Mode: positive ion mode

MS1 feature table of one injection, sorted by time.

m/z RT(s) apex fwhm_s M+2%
143.960 996 2.4e1 4 -
480.447 996 2.3e1 3 -
470.469 996 1.5e1 4 -
740.717 996 1.3e1 3 -
683.621 996 1.2e1 6 -
615.145 996 1.2e1 4 -
406.337 997 6.1e1 4 -
624.640 997 6.0e1 4 -
575.538 997 2.6e1 4 -
659.616 997 2.5e1 7 -
136.025 997 2.1e1 5 -
530.846 997 1.9e1 5 -
105.958 997 1.5e1 5 -
710.665 997 1.4e1 3 -
146.981 997 4.4e1 20 -
517.449 997 2.5e1 7 -
537.916 997 2.0e1 6 -
149.936 997 1.5e1 5 -
451.378 997 1.1e1 5 -
692.707 998 3.9e1 4 -
698.667 998 2.7e1 3 -
558.494 998 2.6e1 6 -
353.304 998 2.2e1 5 -
802.798 998 1.9e1 4 -
341.261 998 1.9e1 5 -
635.635 998 4.5e1 4 -
702.865 998 3.7e1 8 -
532.479 998 3.4e1 4 -
613.645 998 1.3e1 4 -
664.661 999 5.4e1 8 -
630.590 999 5.4e1 6 -
574.537 999 5.1e1 4 -
589.552 999 3.9e1 9 -
535.498 999 3.1e1 2 -
147.935 999 2.0e1 7 -
507.468 999 1.9e1 6 -
327.253 999 1.3e1 3 -
512.523 1000 4.2e1 4 -
628.582 1000 3.9e1 5 -
656.610 1000 3.7e1 12 -
716.701 1000 2.5e1 6 -
679.692 1000 2.3e1 7 -
482.473 1000 3.0e1 4 -
102.080 1000 2.5e1 5 -
167.035 1000 2.2e1 3 -
157.085 1000 1.2e1 4 -
415.271 1001 6.8e1 3 -
494.463 1001 3.3e1 4 -
279.157 1001 3.0e1 5 -
675.646 1001 2.8e1 5 -
533.460 1001 2.1e1 4 -
102.127 1001 1.5e1 5 -
676.668 1001 5.8e1 7 -
638.657 1001 5.0e1 12 -
146.984 1001 4.5e1 5 -
621.602 1001 4.2e1 4 -
512.513 1001 4.0e1 4 -
625.645 1001 3.0e1 7 -
523.511 1001 3.0e1 6 -
704.697 1001 2.8e1 5 -
470.475 1001 2.6e1 7 -
505.453 1001 1.8e1 9 -
478.422 1001 1.7e1 4 -
673.869 1001 1.6e1 3 -
399.314 1002 4.4e1 7 -
663.652 1002 3.8e1 6 -
700.665 1002 3.0e1 4 -
497.484 1002 2.2e1 5 -
304.976 1002 1.9e1 7 -
783.585 1002 4.3e1 5 -
586.541 1002 4.2e1 4 -
496.484 1002 3.7e1 5 -
706.711 1002 2.8e1 5 -
511.497 1002 2.8e1 7 -
521.491 1002 2.4e1 3 -
406.331 1003 6.3e1 15 -
531.454 1003 3.3e1 12 -
694.726 1003 2.1e1 6 -
543.456 1003 2.1e1 7 -
571.489 1003 1.7e1 3 -
634.871 1003 2.8e1 9 -
730.743 1003 1.9e1 5 -
481.446 1003 1.7e1 7 -
530.472 1003 1.7e1 6 -
609.609 1004 3.9e1 5 -
443.335 1004 3.7e1 6 -
770.832 1004 3.0e1 10 -
598.617 1004 2.6e1 4 -
528.554 1004 2.6e1 6 -
684.645 1004 2.4e1 4 -
673.647 1004 2.2e1 3 -
698.654 1004 2.0e1 3 -
513.525 1004 1.8e1 7 -
327.253 1004 1.8e1 7 -
499.514 1004 1.3e1 4 -
569.582 1004 4.1e1 4 -
556.570 1004 3.0e1 12 -
468.460 1004 2.5e1 4 -
495.463 1004 2.3e1 7 -
326.876 1004 2.2e1 6 -
545.479 1004 2.2e1 7 -
136.025 1004 2.1e1 4 -
742.727 1004 1.7e1 10 -
588.545 1005 6.7e1 6 -
548.519 1005 6.4e1 7 -
362.929 1005 6.2e1 8 -
540.548 1005 6.2e1 8 -
664.677 1005 5.0e1 5 -
520.484 1005 4.4e1 6 -
647.629 1005 3.9e1 5 -
537.509 1005 3.7e1 6 -
625.636 1005 2.8e1 5 -
421.330 1005 1.4e1 5 -
579.560 1005 4.9e1 7 -
103.958 1005 2.3e1 7 -
517.444 1005 1.8e1 3 -
602.571 1006 6.3e1 7 -
581.580 1006 5.0e1 9 -
482.458 1006 3.0e1 4 -
693.701 1006 1.5e1 4 -
105.957 1006 1.4e1 6 -
572.509 1006 4.4e1 5 -
702.686 1006 3.6e1 4 -
111.020 1006 3.0e1 11 -
687.646 1006 1.9e1 5 -
838.838 1006 1.8e1 5 -
666.819 1006 1.7e1 9 -
619.436 1006 1.3e1 7 -
624.634 1007 6.6e1 7 -
526.524 1007 6.2e1 7 -
512.519 1007 4.5e1 12 -
600.548 1007 4.1e1 5 -
563.527 1007 3.9e1 3 -
700.664 1007 3.1e1 2 -
668.623 1007 2.7e1 5 -
626.652 1007 2.7e1 5 -
500.513 1007 2.6e1 4 -
571.504 1007 2.3e1 4 -
663.444 1007 1.8e1 4 -
102.127 1007 1.6e1 6 -
170.092 1007 1.6e1 3 -
741.856 1007 1.4e1 4 -
476.420 1007 1.4e1 5 -
491.424 1007 1.3e1 5 -
265.963 1007 6.5e1 8 -
672.635 1007 4.7e1 9 -
534.498 1007 4.5e1 4 -
102.087 1007 2.4e1 4 -
855.205 1007 2.3e1 3 -
708.747 1007 1.3e1 3 -
633.614 1008 5.3e1 15 -
619.598 1008 5.0e1 8 -
652.669 1008 5.0e1 14 -
551.530 1008 3.9e1 7 -
535.502 1008 3.1e1 3 -
601.552 1008 3.0e1 4 -
470.462 1008 1.7e1 4 -
502.439 1008 1.3e1 6 -
650.663 1008 6.7e1 2 -
607.594 1008 6.4e1 13 -
635.628 1008 5.5e1 11 -
546.497 1008 4.5e1 9 -
498.499 1008 4.2e1 10 -
575.538 1008 2.9e1 9 -
685.447 1008 2.1e1 9 -
630.596 1009 6.5e1 13 -
637.635 1009 4.3e1 9 -
498.903 1009 3.9e1 6 -
623.631 1009 3.8e1 4 -
642.584 1009 3.7e1 5 -
313.236 1009 2.7e1 15 -
485.488 1009 1.3e1 5 -
662.655 1009 6.5e1 22 -
532.480 1009 4.5e1 7 -
129.990 1009 3.2e1 5 -
740.704 1009 1.9e1 5 -
149.027 1009 1.7e1 4 -
763.532 1009 1.5e1 5 -
197.973 1009 1.4e1 9 -
545.480 1010 2.8e1 3 -
528.540 1010 2.6e1 5 -
326.872 1010 1.6e1 5 -
690.687 1010 4.1e1 12 -
563.522 1010 3.7e1 3 -
647.618 1010 3.7e1 5 -
589.543 1010 3.4e1 5 -
124.088 1010 1.1e1 5 -
539.534 1011 4.7e1 9 -
510.509 1011 4.6e1 3 -
586.535 1011 4.6e1 11 -
631.600 1011 4.1e1 12 -
651.669 1011 3.4e1 7 -
551.188 1011 3.2e1 5 -
671.638 1011 2.4e1 10 -
673.628 1011 2.4e1 4 -
440.419 1011 1.1e1 4 -
623.624 1011 5.1e1 3 -
600.541 1011 4.2e1 11 -
555.560 1011 2.8e1 8 -
698.648 1011 2.6e1 5 -
